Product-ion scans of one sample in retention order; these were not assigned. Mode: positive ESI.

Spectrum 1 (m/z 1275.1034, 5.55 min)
354.099;100%
356.093;62%
355.097;44%
943.985;41%
524.159;19%
244.190;19%
152.154;17%
465.818;17%
783.662;16%
942.449;15%

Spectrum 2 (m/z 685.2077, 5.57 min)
354.095;100%
356.089;23%
355.108;20%
339.076;12%
446.070;11%
291.864;11%
51.962;10%
373.105;10%
306.912;10%
349.873;10%

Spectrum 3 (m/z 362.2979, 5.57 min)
102.093;100%
283.265;68%
115.069;50%
124.126;47%
228.155;47%
128.114;46%
298.044;46%
340.317;44%
324.211;42%
302.195;41%

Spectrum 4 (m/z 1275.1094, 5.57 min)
354.097;100%
357.091;45%
943.989;32%
356.095;30%
97.983;24%
201.133;23%
358.179;23%
262.178;22%
754.722;21%
921.469;21%

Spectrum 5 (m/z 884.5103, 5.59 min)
884.508;100%
753.433;28%
451.244;27%
857.489;23%
389.229;16%
595.351;14%
598.358;14%
464.261;13%
390.238;12%
538.291;12%

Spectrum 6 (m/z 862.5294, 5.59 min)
156.101;100%
398.252;47%
522.319;36%
116.102;34%
141.068;33%
538.342;28%
116.108;27%
416.258;25%
554.349;24%
363.233;23%

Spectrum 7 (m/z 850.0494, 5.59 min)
807.997;100%
563.966;32%
808.989;31%
245.947;30%
390.951;25%
451.958;25%
177.999;24%
513.149;22%
694.050;21%
559.686;21%

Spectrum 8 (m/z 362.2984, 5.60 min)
102.092;100%
137.920;41%
284.265;40%
75.872;40%
128.111;39%
196.910;39%
283.269;38%
100.083;37%
174.911;36%
186.147;34%

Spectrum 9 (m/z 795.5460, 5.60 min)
795.542;100%
667.562;18%
565.866;15%
383.978;15%
219.179;14%
225.043;13%
343.909;13%
487.851;13%
396.991;13%
479.129;13%

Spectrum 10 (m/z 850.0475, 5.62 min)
808.009;100%
438.197;41%
182.970;32%
221.948;32%
651.736;30%
675.975;29%
175.984;29%
809.016;26%
485.880;26%
88.892;25%

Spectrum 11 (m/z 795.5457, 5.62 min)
110.148;100%
689.475;89%
474.692;84%
317.036;74%
523.799;68%
270.113;66%
326.971;66%
400.887;66%
636.321;63%
328.040;58%

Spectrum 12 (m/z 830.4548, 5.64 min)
830.448;100%
726.414;39%
725.411;23%
807.950;23%
223.091;22%
609.371;22%
568.304;20%
438.278;20%
543.954;19%
544.237;19%

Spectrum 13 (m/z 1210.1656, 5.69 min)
289.154;100%
233.090;33%
664.788;24%
290.168;23%
301.190;21%
234.095;19%
257.203;17%
644.506;17%
771.685;17%
308.176;16%

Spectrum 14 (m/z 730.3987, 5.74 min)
730.403;100%
337.144;54%
307.174;52%
224.130;47%
551.303;46%
234.147;44%
582.328;44%
324.171;44%
323.154;43%
455.220;42%

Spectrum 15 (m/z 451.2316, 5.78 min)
451.231;100%
383.175;20%
185.114;16%
245.149;16%
408.329;16%
165.090;13%
443.917;13%
222.976;13%
293.932;12%
385.184;12%

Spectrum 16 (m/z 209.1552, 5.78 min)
209.153;100%
194.134;52%
179.108;47%
151.114;45%
147.134;36%
116.934;32%
163.079;31%
163.109;31%
150.089;31%
195.135;31%

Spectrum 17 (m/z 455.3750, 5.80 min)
121.065;100%
242.127;56%
243.135;16%
88.068;11%
219.176;10%
411.218;10%
452.234;10%
172.101;9%
187.864;9%
190.926;9%

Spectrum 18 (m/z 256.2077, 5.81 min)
171.103;100%
184.111;81%
256.209;58%
156.081;56%
172.110;31%
146.100;21%
185.119;19%
186.109;19%
189.077;19%
186.087;19%

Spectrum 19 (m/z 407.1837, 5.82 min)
407.186;100%
223.145;60%
187.149;50%
157.107;45%
179.111;39%
173.134;38%
201.187;37%
256.116;36%
183.115;33%
189.023;33%

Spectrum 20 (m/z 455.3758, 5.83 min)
121.064;100%
242.133;60%
156.110;33%
355.146;27%
122.069;27%
192.092;27%
249.905;26%
219.093;25%
441.300;24%
191.105;23%

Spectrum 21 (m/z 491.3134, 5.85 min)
257.153;100%
258.150;60%
343.227;48%
489.282;38%
389.245;33%
143.092;32%
282.157;31%
179.122;29%
281.145;28%
404.129;28%

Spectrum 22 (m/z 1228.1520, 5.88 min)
307.142;100%
308.148;25%
846.530;10%
974.738;10%
943.983;9%
875.319;9%
309.144;9%
686.432;7%
1097.119;7%
72.082;7%

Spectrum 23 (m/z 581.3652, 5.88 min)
581.369;100%
369.125;24%
243.127;22%
299.203;21%
369.354;21%
488.124;21%
199.094;21%
95.095;20%
298.238;20%
300.168;20%

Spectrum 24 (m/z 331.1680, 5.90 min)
219.044;100%
187.014;37%
149.098;34%
109.067;31%
240.261;22%
268.956;21%
127.016;20%
243.091;19%
133.890;18%
196.768;18%

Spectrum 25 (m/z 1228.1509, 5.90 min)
307.145;100%
308.151;44%
937.123;25%
504.060;21%
107.969;21%
211.985;20%
636.944;20%
1036.815;20%
1054.274;20%
665.820;19%

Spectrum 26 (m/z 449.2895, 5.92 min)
449.291;100%
242.008;22%
155.074;21%
174.951;20%
240.991;18%
242.154;18%
378.208;17%
196.927;16%
111.042;16%
241.136;16%

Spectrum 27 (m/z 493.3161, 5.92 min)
493.312;100%
155.891;32%
261.177;31%
207.010;30%
193.878;29%
213.957;29%
185.011;27%
279.975;24%
215.088;24%
273.012;23%

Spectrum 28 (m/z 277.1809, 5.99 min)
235.167;100%
145.105;64%
177.093;60%
179.106;53%
277.183;50%
137.057;48%
236.172;43%
145.070;39%
133.100;37%
151.110;37%

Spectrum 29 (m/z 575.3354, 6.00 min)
299.158;100%
300.167;49%
193.051;20%
261.167;17%
301.106;17%
319.240;17%
278.203;16%
356.073;16%
515.274;15%
281.199;14%

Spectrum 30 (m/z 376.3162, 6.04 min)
368.354;100%
102.090;59%
311.306;56%
313.295;35%
147.948;34%
202.115;34%
149.047;32%
145.047;32%
239.230;31%
328.236;30%

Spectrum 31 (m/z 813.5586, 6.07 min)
813.570;100%
295.340;72%
452.822;72%
679.945;71%
627.442;68%
499.170;59%
432.163;56%
470.185;56%
296.891;55%
401.011;53%

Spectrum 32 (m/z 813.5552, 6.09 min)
220.114;100%
371.162;95%
566.212;95%
372.137;91%
535.235;91%
569.965;88%
585.386;88%
718.289;88%
133.081;81%
357.156;81%

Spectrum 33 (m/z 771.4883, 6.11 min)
771.482;100%
226.955;14%
287.147;13%
685.372;13%
419.179;11%
685.412;11%
246.103;11%
284.714;10%
319.895;10%
375.188;10%

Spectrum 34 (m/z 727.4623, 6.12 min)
727.459;100%
491.751;8%
156.085;8%
215.092;8%
199.100;8%
133.929;8%
506.145;7%
187.150;7%
235.126;7%
546.710;6%

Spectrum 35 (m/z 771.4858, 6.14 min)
771.486;100%
454.441;27%
525.581;20%
653.353;19%
363.025;18%
251.964;18%
497.375;17%
306.923;16%
219.176;16%
659.278;16%

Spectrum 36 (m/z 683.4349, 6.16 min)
683.435;100%
611.304;8%
597.323;8%
199.089;8%
340.321;7%
93.111;5%
142.060;5%
185.084;5%
155.065;5%
680.954;5%

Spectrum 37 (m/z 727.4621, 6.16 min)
727.456;100%
641.382;14%
444.068;12%
370.855;12%
184.100;11%
515.930;11%
341.345;11%
323.139;11%
723.456;11%
177.127;10%

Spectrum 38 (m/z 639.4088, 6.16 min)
639.408;100%
553.301;13%
301.141;8%
555.313;8%
274.135;7%
181.090;7%
211.070;6%
253.083;6%
54.917;6%
419.218;6%

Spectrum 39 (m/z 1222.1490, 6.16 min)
301.140;100%
302.150;16%
799.476;14%
303.141;13%
634.666;12%
858.308;11%
822.133;11%
626.763;10%
923.900;10%
1017.939;10%

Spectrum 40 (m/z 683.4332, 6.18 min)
683.432;100%
680.454;21%
201.084;16%
352.074;15%
227.129;14%
274.105;13%
300.279;13%
289.977;12%
663.465;12%
679.930;12%

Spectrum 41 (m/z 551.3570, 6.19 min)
551.353;100%
466.237;13%
228.207;12%
465.254;12%
140.084;12%
425.211;10%
157.084;10%
184.951;9%
219.099;9%
275.187;9%

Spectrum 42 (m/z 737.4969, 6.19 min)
737.497;100%
293.946;14%
209.984;13%
507.897;12%
672.890;12%
455.770;11%
329.088;11%
311.220;10%
669.034;10%
472.860;10%

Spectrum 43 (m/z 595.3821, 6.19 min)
595.381;100%
171.066;10%
509.277;8%
142.057;8%
199.096;7%
303.151;7%
155.065;6%
303.127;6%
347.166;5%
578.836;5%

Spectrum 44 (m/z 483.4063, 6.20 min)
121.065;100%
242.128;60%
243.129;18%
244.108;11%
338.835;11%
148.991;10%
122.065;10%
324.024;10%
149.147;9%
335.017;9%

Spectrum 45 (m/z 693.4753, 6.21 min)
693.473;100%
363.181;11%
685.155;9%
292.889;9%
379.212;9%
578.516;9%
647.227;9%
246.119;9%
297.251;8%
403.786;8%

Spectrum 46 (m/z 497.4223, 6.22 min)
122.072;100%
228.115;39%
184.137;15%
251.149;14%
102.963;13%
290.146;13%
133.085;11%
307.928;11%
56.982;10%
391.896;10%

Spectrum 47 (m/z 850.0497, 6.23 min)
807.992;100%
809.002;47%
149.132;22%
411.957;21%
537.124;21%
604.610;21%
319.927;20%
439.804;19%
329.174;19%
226.958;18%

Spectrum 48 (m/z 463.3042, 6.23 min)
463.303;100%
199.092;19%
178.957;15%
301.148;14%
449.280;14%
141.056;14%
280.915;14%
315.194;13%
156.073;13%
244.747;13%

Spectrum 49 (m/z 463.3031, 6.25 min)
463.302;100%
97.101;12%
123.115;12%
345.213;10%
224.103;10%
64.930;9%
203.170;9%
330.844;9%
48.902;9%
121.068;9%

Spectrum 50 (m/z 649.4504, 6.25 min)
649.442;100%
433.094;33%
361.195;28%
424.152;28%
377.175;27%
260.929;26%
362.176;26%
148.993;25%
158.967;25%
331.210;25%

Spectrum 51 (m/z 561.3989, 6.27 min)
561.398;100%
550.308;8%
369.136;7%
232.745;7%
231.030;6%
309.071;6%
393.227;6%
527.559;6%
173.079;6%
430.187;6%

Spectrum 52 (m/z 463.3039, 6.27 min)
463.299;100%
155.069;19%
229.073;16%
127.035;15%
273.164;15%
154.082;13%
156.077;13%
315.189;12%
357.224;12%
98.033;12%

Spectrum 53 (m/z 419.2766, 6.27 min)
419.275;100%
293.132;26%
279.150;17%
319.838;17%
274.735;16%
215.137;15%
293.168;15%
230.150;15%
340.206;15%
365.870;15%

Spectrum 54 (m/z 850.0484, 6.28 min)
807.995;100%
809.006;50%
349.371;23%
451.975;22%
675.966;19%
578.506;18%
257.954;18%
510.753;17%
297.941;17%
443.209;17%

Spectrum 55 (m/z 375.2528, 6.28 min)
375.250;100%
123.119;54%
219.108;35%
289.130;32%
102.094;27%
191.103;27%
366.331;26%
140.147;25%
368.376;25%
181.005;24%

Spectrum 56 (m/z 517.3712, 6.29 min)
517.375;100%
400.756;14%
281.219;11%
368.800;11%
70.918;11%
168.062;11%
484.652;10%
155.988;10%
102.104;9%
211.866;9%

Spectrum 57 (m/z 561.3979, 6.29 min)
561.391;100%
213.189;30%
297.952;29%
521.383;28%
233.076;27%
417.823;25%
293.158;24%
364.315;24%
366.057;23%
248.143;23%

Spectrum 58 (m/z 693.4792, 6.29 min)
693.480;100%
654.300;25%
304.893;24%
387.237;23%
548.694;23%
237.073;22%
111.046;21%
334.180;21%
402.008;21%
556.695;21%

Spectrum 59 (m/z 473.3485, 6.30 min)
473.343;100%
181.005;21%
399.104;19%
413.275;19%
200.065;18%
353.808;17%
378.251;17%
368.070;16%
223.097;15%
223.133;15%

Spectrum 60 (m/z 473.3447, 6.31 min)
473.348;100%
469.162;14%
377.968;14%
133.067;13%
300.282;13%
200.191;13%
305.145;13%
138.133;12%
251.033;12%
217.920;11%

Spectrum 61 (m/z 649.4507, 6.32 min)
649.450;100%
492.284;12%
571.395;11%
468.753;11%
305.251;10%
477.776;10%
575.365;9%
197.117;9%
459.231;9%
619.758;9%

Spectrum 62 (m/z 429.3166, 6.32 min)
429.318;100%
179.946;33%
123.119;31%
255.992;30%
407.273;30%
186.098;28%
325.238;28%
177.164;27%
328.077;26%
107.087;25%

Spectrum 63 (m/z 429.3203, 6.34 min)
429.315;100%
261.115;19%
243.136;17%
315.140;17%
308.246;16%
290.272;16%
322.903;16%
201.921;15%
145.098;15%
184.986;15%

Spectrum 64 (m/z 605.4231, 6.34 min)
605.425;100%
567.249;12%
171.069;11%
362.130;10%
363.173;10%
145.103;9%
243.907;9%
199.089;9%
517.360;9%
372.144;8%

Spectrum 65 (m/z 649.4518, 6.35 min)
649.446;100%
575.761;54%
408.780;39%
179.108;34%
261.238;33%
347.926;33%
419.154;33%
646.766;31%
512.167;30%
347.874;29%

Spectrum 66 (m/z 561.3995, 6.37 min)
561.395;100%
216.969;23%
131.949;20%
402.163;20%
284.895;19%
500.407;19%
210.925;19%
339.065;19%
393.332;18%
173.076;17%

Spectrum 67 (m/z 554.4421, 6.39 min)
340.321;100%
283.264;95%
341.327;30%
284.261;22%
123.116;21%
115.038;20%
342.323;16%
102.089;13%
326.180;13%
166.028;12%

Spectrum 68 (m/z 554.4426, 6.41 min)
340.321;100%
283.266;60%
341.329;52%
102.092;21%
123.118;20%
284.264;19%
115.040;16%
366.337;12%
311.286;12%
239.066;10%

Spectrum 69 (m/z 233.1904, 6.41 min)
217.151;100%
202.125;78%
129.073;56%
119.085;49%
174.091;47%
163.053;40%
160.086;32%
174.131;32%
145.105;29%
173.105;18%

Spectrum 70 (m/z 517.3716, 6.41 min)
517.365;100%
234.180;33%
279.023;32%
140.159;31%
203.111;29%
314.942;29%
225.159;26%
515.338;24%
92.004;24%
149.947;23%

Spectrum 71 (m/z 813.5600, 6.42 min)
135.005;100%
470.417;97%
471.108;97%
745.032;78%
359.020;72%
643.041;71%
591.270;69%
454.229;66%
337.100;64%
802.201;62%

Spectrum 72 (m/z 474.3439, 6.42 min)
474.349;100%
108.096;46%
455.069;39%
149.042;37%
300.268;36%
288.271;32%
361.184;30%
406.160;30%
278.070;29%
203.068;28%

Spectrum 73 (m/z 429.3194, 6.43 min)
429.316;100%
312.238;15%
216.122;13%
123.117;12%
202.102;12%
311.307;11%
128.109;11%
217.089;11%
126.999;11%
265.131;11%

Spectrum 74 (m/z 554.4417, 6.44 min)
340.320;100%
73.010;62%
371.177;60%
551.350;54%
270.889;52%
166.159;51%
394.837;50%
287.967;48%
385.465;48%
95.012;47%

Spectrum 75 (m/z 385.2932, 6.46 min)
385.293;100%
122.053;93%
242.152;57%
95.086;54%
165.057;54%
324.222;49%
149.103;47%
311.303;44%
105.070;41%
136.089;39%

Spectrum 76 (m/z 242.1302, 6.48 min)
121.064;100%
122.068;17%
73.999;9%
197.106;9%
81.906;9%
50.070;8%
169.099;8%
107.050;8%
141.073;8%
198.135;7%

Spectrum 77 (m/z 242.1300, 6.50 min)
121.065;100%
138.972;10%
120.987;10%
157.111;10%
171.116;9%
182.088;9%
45.903;8%
50.951;8%
142.074;8%
186.128;8%

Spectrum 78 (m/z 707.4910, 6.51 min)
707.490;100%
614.146;7%
368.364;7%
340.302;6%
389.198;6%
493.525;6%
696.685;6%
529.398;6%
531.410;6%
391.364;5%

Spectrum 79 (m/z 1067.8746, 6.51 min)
242.129;100%
243.130;31%
511.437;17%
121.067;14%
512.444;7%
185.116;6%
164.842;5%
224.106;4%
244.130;4%
157.895;4%

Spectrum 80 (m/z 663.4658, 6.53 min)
663.465;100%
384.141;5%
227.120;5%
383.141;5%
496.246;5%
591.522;5%
304.192;5%
577.329;5%
252.046;5%
318.814;5%

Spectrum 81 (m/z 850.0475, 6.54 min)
807.997;100%
675.992;30%
808.998;28%
243.139;21%
184.097;20%
332.980;19%
387.923;19%
753.946;19%
523.999;18%
427.438;17%

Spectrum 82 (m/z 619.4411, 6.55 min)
619.439;100%
607.255;4%
312.850;3%
144.055;3%
283.902;3%
524.787;3%
365.071;3%
242.135;3%
415.803;3%
379.188;3%

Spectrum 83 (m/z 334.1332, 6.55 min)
266.132;100%
163.102;40%
238.097;40%
227.101;31%
281.159;30%
160.031;27%
122.103;26%
135.114;25%
147.083;25%
161.092;25%

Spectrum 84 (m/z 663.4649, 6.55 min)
663.462;100%
439.198;55%
551.315;41%
495.256;40%
645.562;26%
383.149;24%
327.079;23%
552.361;22%
166.043;21%
236.938;21%

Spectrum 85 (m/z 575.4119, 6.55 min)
575.411;100%
393.204;13%
135.120;10%
107.099;10%
216.763;10%
231.054;9%
573.415;9%
291.103;8%
116.034;8%
92.878;8%

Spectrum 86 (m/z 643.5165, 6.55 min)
121.066;100%
391.380;78%
122.075;33%
113.851;32%
216.924;32%
242.133;32%
184.886;29%
442.827;27%
301.220;27%
512.441;27%

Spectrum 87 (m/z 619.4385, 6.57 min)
619.437;100%
129.066;17%
349.036;16%
101.061;15%
579.435;15%
151.117;13%
245.891;13%
298.168;13%
456.186;13%
482.284;13%

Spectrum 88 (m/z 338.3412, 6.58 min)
133.066;100%
105.072;51%
196.109;49%
129.068;45%
301.151;40%
322.213;39%
189.120;38%
295.182;32%
323.218;32%
325.217;28%

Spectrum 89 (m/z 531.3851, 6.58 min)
531.383;100%
523.726;6%
391.163;6%
121.067;6%
386.262;6%
262.126;5%
349.179;5%
400.915;5%
219.043;5%
95.008;5%

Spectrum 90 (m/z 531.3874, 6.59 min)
531.385;100%
349.176;5%
353.999;5%
390.208;4%
306.947;4%
232.961;4%
529.444;4%
506.431;4%
521.301;4%
300.782;4%

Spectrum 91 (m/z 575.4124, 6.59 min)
575.411;100%
304.195;11%
350.186;10%
290.028;9%
202.111;8%
241.102;8%
518.247;7%
468.740;7%
380.076;7%
234.135;7%

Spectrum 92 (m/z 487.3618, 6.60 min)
487.360;100%
172.046;10%
305.155;9%
392.953;9%
387.159;8%
420.043;7%
110.015;7%
120.008;7%
201.879;7%
485.378;7%

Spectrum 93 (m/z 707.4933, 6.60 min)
292.109;100%
121.068;82%
470.180;73%
615.973;73%
544.799;67%
361.184;64%
390.825;58%
441.150;55%
393.150;53%
454.929;53%

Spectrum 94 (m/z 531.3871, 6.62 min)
531.386;100%
140.950;13%
225.168;12%
153.001;11%
329.192;11%
148.111;11%
468.132;10%
139.060;10%
324.171;10%
99.038;9%

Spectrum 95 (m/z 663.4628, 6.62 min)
663.470;100%
495.269;49%
430.208;25%
626.141;23%
186.973;21%
376.248;21%
408.317;21%
409.960;21%
551.321;20%
624.478;20%

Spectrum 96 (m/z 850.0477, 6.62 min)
807.988;100%
583.971;52%
175.035;51%
190.924;34%
587.748;31%
808.978;31%
314.868;30%
490.889;29%
138.063;28%
676.984;28%

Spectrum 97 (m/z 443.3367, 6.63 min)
443.334;100%
229.025;14%
127.149;11%
396.853;10%
261.142;9%
145.098;9%
269.074;9%
383.198;9%
303.214;8%
416.920;8%

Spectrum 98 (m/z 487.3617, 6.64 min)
487.359;100%
256.218;12%
168.931;11%
240.984;11%
242.141;11%
215.862;10%
321.246;10%
316.792;9%
316.880;9%
107.966;9%

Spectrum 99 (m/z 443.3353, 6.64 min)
443.333;100%
306.278;8%
276.003;8%
338.732;7%
217.115;7%
407.284;7%
325.175;7%
418.804;7%
128.955;7%
109.098;6%

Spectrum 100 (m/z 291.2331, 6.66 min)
179.106;100%
161.097;54%
133.065;22%
158.035;21%
181.120;19%
236.170;18%
51.949;17%
129.075;17%
162.094;17%
202.159;15%

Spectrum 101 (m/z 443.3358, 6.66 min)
443.332;100%
125.055;11%
257.095;10%
363.222;10%
355.165;10%
121.063;10%
441.271;10%
375.191;9%
429.395;9%
135.003;9%

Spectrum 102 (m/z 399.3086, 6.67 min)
399.306;100%
147.122;11%
119.083;10%
111.082;10%
278.911;10%
314.197;10%
322.943;10%
191.086;9%
334.704;9%
384.274;8%

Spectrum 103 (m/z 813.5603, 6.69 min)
813.552;100%
712.295;28%
331.214;27%
158.965;23%
487.201;21%
537.380;21%
135.010;21%
811.575;20%
445.403;19%
288.924;18%

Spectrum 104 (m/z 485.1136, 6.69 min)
485.118;100%
207.030;67%
218.061;64%
271.184;62%
311.156;56%
125.128;54%
267.018;54%
374.267;54%
468.438;52%
188.995;49%

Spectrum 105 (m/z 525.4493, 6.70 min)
242.129;100%
121.066;93%
241.167;20%
135.086;19%
403.158;19%
131.091;18%
201.161;18%
120.051;18%
340.776;18%
398.905;17%

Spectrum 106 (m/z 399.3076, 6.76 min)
399.306;100%
317.990;27%
122.121;27%
107.081;26%
149.091;23%
225.927;21%
273.838;21%
161.135;20%
226.287;20%
289.100;20%

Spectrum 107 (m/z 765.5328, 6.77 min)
765.528;100%
558.763;16%
179.178;15%
553.184;15%
273.187;15%
722.701;14%
354.981;13%
571.548;13%
131.070;12%
258.146;12%

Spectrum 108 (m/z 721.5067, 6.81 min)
721.505;100%
616.645;9%
243.953;9%
368.361;9%
655.109;9%
433.367;8%
315.836;8%
523.708;8%
714.017;8%
407.843;8%

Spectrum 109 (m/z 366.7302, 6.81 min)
187.087;100%
158.048;60%
291.079;49%
175.093;45%
191.140;43%
228.114;42%
227.116;37%
199.085;35%
242.142;33%
340.203;33%

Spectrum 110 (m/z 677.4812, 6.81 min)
677.481;100%
439.187;10%
469.796;8%
385.157;8%
634.139;7%
443.406;7%
468.361;7%
632.432;6%
440.201;6%
450.318;6%

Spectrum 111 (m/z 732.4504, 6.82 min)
647.353;100%
175.090;35%
648.366;34%
716.443;25%
258.148;24%
715.415;24%
717.437;23%
227.114;19%
352.189;16%
131.061;15%

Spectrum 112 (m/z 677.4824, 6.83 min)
677.481;100%
135.007;8%
675.515;7%
496.248;7%
481.258;7%
150.846;7%
440.197;6%
473.141;6%
347.836;6%
348.732;6%

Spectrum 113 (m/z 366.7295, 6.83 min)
241.132;100%
175.087;67%
291.083;45%
199.089;43%
227.118;36%
158.052;32%
242.138;30%
174.077;28%
192.144;28%
90.993;24%

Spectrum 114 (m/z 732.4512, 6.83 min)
647.369;100%
715.421;95%
648.354;59%
716.416;55%
241.133;43%
659.334;42%
717.457;41%
444.702;39%
231.802;36%
129.990;35%

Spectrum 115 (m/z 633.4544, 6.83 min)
633.457;100%
350.324;10%
231.020;9%
278.190;9%
295.138;8%
465.393;8%
437.258;8%
147.117;8%
469.317;8%
171.108;8%

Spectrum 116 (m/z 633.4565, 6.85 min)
633.452;100%
418.384;5%
129.992;5%
223.151;5%
336.910;4%
408.136;4%
226.949;4%
128.955;4%
362.323;4%
567.354;4%

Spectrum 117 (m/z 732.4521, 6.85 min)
647.364;100%
648.353;44%
175.085;39%
715.434;36%
717.437;26%
732.442;26%
158.960;26%
714.889;26%
701.431;24%
219.179;24%

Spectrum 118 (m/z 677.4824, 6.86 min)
312.150;100%
276.099;98%
349.185;96%
346.783;94%
339.249;92%
391.238;89%
301.209;85%
538.411;85%
485.121;81%
133.987;79%

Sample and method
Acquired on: maXis
Preparation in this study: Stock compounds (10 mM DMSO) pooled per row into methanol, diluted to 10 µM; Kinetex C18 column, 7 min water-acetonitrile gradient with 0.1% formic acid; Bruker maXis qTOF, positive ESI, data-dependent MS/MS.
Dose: 10 µM
Run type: standard
Extract: methanol
Dataset: NIH Pharmacologically Active Library
